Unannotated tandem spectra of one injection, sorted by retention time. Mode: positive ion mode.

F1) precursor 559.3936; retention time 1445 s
{"mz": 251.937, "int": 2}
{"mz": 252.959, "int": 2}
{"mz": 265.319, "int": 2}
{"mz": 352.379, "int": 2}
{"mz": 373.263, "int": 8}
{"mz": 374.204, "int": 2}
{"mz": 399.421, "int": 2}
{"mz": 429.353, "int": 5}
{"mz": 430.347, "int": 2}
{"mz": 437.716, "int": 2}
{"mz": 438.513, "int": 2}
{"mz": 447.427, "int": 2}
{"mz": 471.431, "int": 3}
{"mz": 483.426, "int": 2}
{"mz": 485.438, "int": 5}
{"mz": 486.413, "int": 2}
{"mz": 496.502, "int": 2}
{"mz": 497.460, "int": 3}
{"mz": 499.397, "int": 3}
{"mz": 500.454, "int": 2}
{"mz": 501.476, "int": 6}
{"mz": 503.105, "int": 5}
{"mz": 513.508, "int": 2}
{"mz": 514.495, "int": 2}
{"mz": 515.495, "int": 2}
{"mz": 523.422, "int": 4}
{"mz": 524.388, "int": 4}
{"mz": 527.432, "int": 7}
{"mz": 540.516, "int": 9}
{"mz": 541.494, "int": 43}
{"mz": 542.478, "int": 23}
{"mz": 550.214, "int": 100}
{"mz": 551.047, "int": 17}

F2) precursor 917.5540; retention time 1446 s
{"mz": 109.101, "int": 2}
{"mz": 133.085, "int": 7}
{"mz": 171.137, "int": 99}
{"mz": 172.141, "int": 20}
{"mz": 227.200, "int": 100}
{"mz": 228.203, "int": 28}
{"mz": 309.278, "int": 23}
{"mz": 310.281, "int": 24}

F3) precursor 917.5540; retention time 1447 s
{"mz": 215.117, "int": 7}
{"mz": 227.101, "int": 96}
{"mz": 228.088, "int": 16}
{"mz": 271.179, "int": 6}
{"mz": 303.223, "int": 9}
{"mz": 309.227, "int": 51}
{"mz": 310.354, "int": 24}
{"mz": 335.334, "int": 3}
{"mz": 353.323, "int": 6}
{"mz": 354.362, "int": 2}
{"mz": 359.290, "int": 8}
{"mz": 397.409, "int": 3}
{"mz": 434.654, "int": 4}
{"mz": 441.465, "int": 3}
{"mz": 591.532, "int": 2}
{"mz": 616.749, "int": 3}
{"mz": 631.546, "int": 2}
{"mz": 642.452, "int": 3}
{"mz": 673.577, "int": 3}
{"mz": 732.094, "int": 4}
{"mz": 764.162, "int": 4}
{"mz": 796.883, "int": 3}
{"mz": 817.305, "int": 4}
{"mz": 829.711, "int": 3}
{"mz": 830.905, "int": 5}
{"mz": 831.766, "int": 3}
{"mz": 832.617, "int": 2}
{"mz": 854.569, "int": 3}
{"mz": 856.749, "int": 4}
{"mz": 857.668, "int": 5}
{"mz": 858.748, "int": 3}
{"mz": 881.638, "int": 4}
{"mz": 885.753, "int": 4}
{"mz": 899.630, "int": 100}
{"mz": 900.695, "int": 99}
{"mz": 901.470, "int": 3}

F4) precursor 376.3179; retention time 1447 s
{"mz": 85.115, "int": 12}
{"mz": 95.087, "int": 6}
{"mz": 99.132, "int": 6}
{"mz": 111.123, "int": 8}
{"mz": 113.029, "int": 42}
{"mz": 118.120, "int": 28}
{"mz": 119.078, "int": 6}
{"mz": 125.155, "int": 3}
{"mz": 127.160, "int": 4}
{"mz": 131.044, "int": 100}
{"mz": 137.119, "int": 3}
{"mz": 149.103, "int": 4}
{"mz": 153.154, "int": 3}
{"mz": 163.180, "int": 4}
{"mz": 167.178, "int": 4}
{"mz": 191.199, "int": 3}
{"mz": 250.278, "int": 5}
{"mz": 254.320, "int": 3}
{"mz": 255.243, "int": 4}
{"mz": 258.279, "int": 49}
{"mz": 259.307, "int": 27}
{"mz": 293.248, "int": 7}
{"mz": 302.310, "int": 8}
{"mz": 320.273, "int": 3}
{"mz": 331.321, "int": 3}
{"mz": 357.407, "int": 7}
{"mz": 358.346, "int": 30}
{"mz": 359.289, "int": 12}

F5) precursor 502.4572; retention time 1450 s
{"mz": 140.068, "int": 7}
{"mz": 251.182, "int": 4}
{"mz": 363.348, "int": 44}
{"mz": 389.358, "int": 8}
{"mz": 390.340, "int": 100}
{"mz": 391.074, "int": 4}
{"mz": 485.358, "int": 4}

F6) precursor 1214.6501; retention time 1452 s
{"mz": 359.257, "int": 24}
{"mz": 427.469, "int": 31}
{"mz": 535.614, "int": 70}
{"mz": 548.503, "int": 28}
{"mz": 619.703, "int": 39}
{"mz": 632.819, "int": 54}
{"mz": 682.422, "int": 23}
{"mz": 695.543, "int": 41}
{"mz": 722.357, "int": 30}
{"mz": 725.572, "int": 25}
{"mz": 819.534, "int": 100}
{"mz": 837.907, "int": 23}
{"mz": 838.824, "int": 29}
{"mz": 868.402, "int": 33}
{"mz": 869.724, "int": 50}
{"mz": 930.759, "int": 24}
{"mz": 936.215, "int": 35}
{"mz": 938.311, "int": 25}
{"mz": 999.828, "int": 29}
{"mz": 1013.133, "int": 34}
{"mz": 1034.891, "int": 43}
{"mz": 1103.749, "int": 27}
{"mz": 1123.923, "int": 37}
{"mz": 1125.499, "int": 38}
{"mz": 1129.887, "int": 58}
{"mz": 1147.064, "int": 35}
{"mz": 1147.829, "int": 41}
{"mz": 1152.391, "int": 28}
{"mz": 1153.695, "int": 71}
{"mz": 1179.178, "int": 33}
{"mz": 1182.671, "int": 77}
{"mz": 1185.027, "int": 37}
{"mz": 1187.856, "int": 40}
{"mz": 1193.751, "int": 53}
{"mz": 1197.222, "int": 56}
{"mz": 1197.908, "int": 43}

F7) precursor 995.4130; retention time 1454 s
{"mz": 283.245, "int": 12}
{"mz": 297.204, "int": 15}
{"mz": 309.329, "int": 64}
{"mz": 415.381, "int": 14}
{"mz": 476.326, "int": 12}
{"mz": 519.361, "int": 20}
{"mz": 546.327, "int": 15}
{"mz": 581.530, "int": 16}
{"mz": 621.780, "int": 19}
{"mz": 654.598, "int": 16}
{"mz": 681.573, "int": 15}
{"mz": 695.746, "int": 15}
{"mz": 696.562, "int": 18}
{"mz": 726.971, "int": 13}
{"mz": 731.497, "int": 11}
{"mz": 739.366, "int": 12}
{"mz": 767.758, "int": 31}
{"mz": 770.476, "int": 15}
{"mz": 807.680, "int": 11}
{"mz": 808.731, "int": 12}
{"mz": 809.864, "int": 18}
{"mz": 837.756, "int": 45}
{"mz": 847.777, "int": 14}
{"mz": 854.616, "int": 11}
{"mz": 866.929, "int": 17}
{"mz": 891.239, "int": 20}
{"mz": 895.798, "int": 24}
{"mz": 908.620, "int": 17}
{"mz": 910.590, "int": 23}
{"mz": 935.757, "int": 40}
{"mz": 959.778, "int": 21}
{"mz": 962.810, "int": 18}
{"mz": 963.844, "int": 67}
{"mz": 977.027, "int": 58}
{"mz": 977.841, "int": 100}
{"mz": 978.801, "int": 53}

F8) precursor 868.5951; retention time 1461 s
{"mz": 199.088, "int": 3}
{"mz": 227.172, "int": 100}
{"mz": 309.240, "int": 15}
{"mz": 359.246, "int": 2}
{"mz": 431.243, "int": 3}
{"mz": 487.306, "int": 5}
{"mz": 531.427, "int": 2}
{"mz": 627.587, "int": 5}
{"mz": 683.728, "int": 3}
{"mz": 833.555, "int": 14}
{"mz": 850.663, "int": 8}
{"mz": 851.661, "int": 63}
{"mz": 868.593, "int": 18}

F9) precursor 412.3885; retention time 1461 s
{"mz": 116.969, "int": 33}
{"mz": 121.939, "int": 35}
{"mz": 148.098, "int": 51}
{"mz": 189.807, "int": 34}
{"mz": 226.991, "int": 40}
{"mz": 270.747, "int": 38}
{"mz": 271.089, "int": 44}
{"mz": 275.960, "int": 44}
{"mz": 331.877, "int": 34}
{"mz": 352.320, "int": 100}
{"mz": 378.441, "int": 36}
{"mz": 394.367, "int": 55}

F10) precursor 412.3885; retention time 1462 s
{"mz": 155.048, "int": 4}
{"mz": 171.069, "int": 5}
{"mz": 211.191, "int": 3}
{"mz": 212.242, "int": 5}
{"mz": 243.075, "int": 4}
{"mz": 281.191, "int": 4}
{"mz": 290.207, "int": 5}
{"mz": 299.219, "int": 3}
{"mz": 310.145, "int": 5}
{"mz": 324.375, "int": 4}
{"mz": 325.280, "int": 4}
{"mz": 333.091, "int": 4}
{"mz": 336.339, "int": 4}
{"mz": 337.269, "int": 5}
{"mz": 340.296, "int": 4}
{"mz": 343.234, "int": 4}
{"mz": 350.361, "int": 10}
{"mz": 351.354, "int": 6}
{"mz": 352.319, "int": 61}
{"mz": 353.240, "int": 14}
{"mz": 354.409, "int": 36}
{"mz": 355.283, "int": 7}
{"mz": 356.328, "int": 13}
{"mz": 359.275, "int": 5}
{"mz": 366.258, "int": 5}
{"mz": 369.211, "int": 3}
{"mz": 371.199, "int": 4}
{"mz": 376.395, "int": 16}
{"mz": 377.329, "int": 7}
{"mz": 380.672, "int": 9}
{"mz": 383.473, "int": 3}
{"mz": 384.296, "int": 12}
{"mz": 392.673, "int": 4}
{"mz": 393.413, "int": 17}
{"mz": 394.330, "int": 100}
{"mz": 395.231, "int": 48}

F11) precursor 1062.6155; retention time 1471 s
{"mz": 241.173, "int": 25}
{"mz": 287.099, "int": 18}
{"mz": 427.333, "int": 39}
{"mz": 441.378, "int": 3}
{"mz": 473.260, "int": 44}
{"mz": 559.282, "int": 2}
{"mz": 601.388, "int": 4}
{"mz": 613.461, "int": 77}
{"mz": 627.512, "int": 4}
{"mz": 659.393, "int": 88}
{"mz": 741.540, "int": 7}
{"mz": 745.525, "int": 3}
{"mz": 787.468, "int": 16}
{"mz": 799.566, "int": 100}
{"mz": 800.514, "int": 3}
{"mz": 827.629, "int": 4}
{"mz": 845.487, "int": 85}
{"mz": 927.603, "int": 18}
{"mz": 985.660, "int": 45}
{"mz": 1027.623, "int": 22}
{"mz": 1044.658, "int": 3}
{"mz": 1045.731, "int": 4}

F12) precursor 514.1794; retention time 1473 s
{"mz": 231.144, "int": 3}
{"mz": 252.096, "int": 3}
{"mz": 259.204, "int": 2}
{"mz": 269.119, "int": 44}
{"mz": 269.900, "int": 2}
{"mz": 409.210, "int": 32}
{"mz": 427.304, "int": 2}
{"mz": 455.263, "int": 7}
{"mz": 456.294, "int": 44}
{"mz": 481.285, "int": 100}
{"mz": 482.269, "int": 4}
{"mz": 487.292, "int": 6}
{"mz": 495.509, "int": 4}
{"mz": 496.463, "int": 6}
{"mz": 497.332, "int": 15}
{"mz": 498.191, "int": 2}
{"mz": 505.253, "int": 50}
{"mz": 505.946, "int": 13}

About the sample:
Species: Homo sapiens
Acquired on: LTQ Orbitrap Velos
Sample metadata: material: primary lung fibroblasts; treatment: icMERS-CoV infection; time: 0 h; method: lipidomics LC-MS/MS, HSST3 column, positive mode
Title: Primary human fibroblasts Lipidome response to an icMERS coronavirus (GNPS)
